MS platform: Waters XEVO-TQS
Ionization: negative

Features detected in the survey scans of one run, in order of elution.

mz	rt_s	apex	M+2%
154.542	391	1.3e6	-
167.218	391	1.2e6	-
114.464	391	1.1e6	-
156.975	391	9.9e5	-
324.897	391	9.5e5	-
338.661	391	9.0e5	-
156.911	391	5.7e5	-
325.025	391	5.3e5	-
217.923	394	2.0e6	-
140.841	394	1.8e6	-
165.170	394	1.4e6	-
196.156	394	1.2e6	-
220.996	394	1.2e6	-
195.324	394	9.7e5	-
232.583	394	9.6e5	-
232.839	394	7.9e5	-
324.833	394	6.6e5	-
226.822	394	5.0e5	-
197.308	396	1.2e6	-
196.092	396	6.6e5	-
173.236	399	2.5e6	-
167.282	399	1.5e6	-
172.340	399	1.2e6	-
118.753	399	1.1e6	-
255.502	399	9.1e5	-
194.491	402	3.0e6	-
160.880	402	9.1e5	-
208.576	402	7.5e5	-
336.676	402	6.1e5	-
196.796	404	2.0e6	-
196.732	404	1.6e6	-
118.881	404	1.6e6	-
254.862	404	1.2e6	-
118.945	404	1.1e6	-
200.765	404	6.3e5	-
121.314	404	5.3e5	-
172.596	407	3.5e6	-
154.862	407	2.4e6	-
232.711	407	1.6e6	-
233.160	407	1.4e6	-
155.246	407	1.2e6	-
273.619	407	1.1e6	-
177.846	407	8.2e5	-
175.157	410	1.7e6	-
140.905	410	1.6e6	-
232.967	410	1.4e6	-
233.096	410	1.3e6	-
195.964	410	9.4e5	-
232.647	410	9.2e5	-
164.786	410	8.7e5	-
234.888	410	8.3e5	-
61.963	410	7.9e5	-
165.234	410	7.3e5	-
168.883	410	7.1e5	-
94.744	412	3.4e6	-
154.734	412	2.9e6	-
94.616	412	2.7e6	-
255.118	412	2.0e6	-
140.521	412	1.8e6	-
217.603	412	1.0e6	-
201.022	412	9.3e5	-
173.428	412	7.7e5	-
115.104	412	6.6e5	-
283.350	415	1.4e6	-
174.453	415	1.1e6	-
196.540	415	1.0e6	-
237.065	415	9.4e5	-
255.246	415	9.0e5	-
202.942	415	7.9e5	-
156.143	415	6.7e5	-
97.241	415	6.4e5	-
200.958	415	5.8e5	-
195.708	417	1.6e6	-
255.374	417	1.3e6	-
119.073	417	1.1e6	-
157.167	417	6.6e5	-
337.060	417	6.2e5	-
245.131	417	5.9e5	-
154.670	420	2.2e6	-
167.090	420	2.1e6	-
336.612	420	1.1e6	-
221.252	420	9.7e5	-
218.051	420	5.5e5	-
166.578	423	1.7e6	-
254.862	423	1.5e6	-
273.939	423	1.4e6	-
119.329	423	1.1e6	-
58.442	423	9.7e5	-
255.054	423	9.4e5	-
186.105	425	1.2e6	-
232.775	425	1.0e6	-
119.265	425	9.1e5	-
275.156	425	5.7e5	-
167.154	428	2.4e6	-
94.488	428	2.0e6	-
140.713	428	1.4e6	-
195.900	428	1.3e6	-
134.695	428	9.3e5	-
240.970	428	7.1e5	-
203.006	428	6.1e5	-
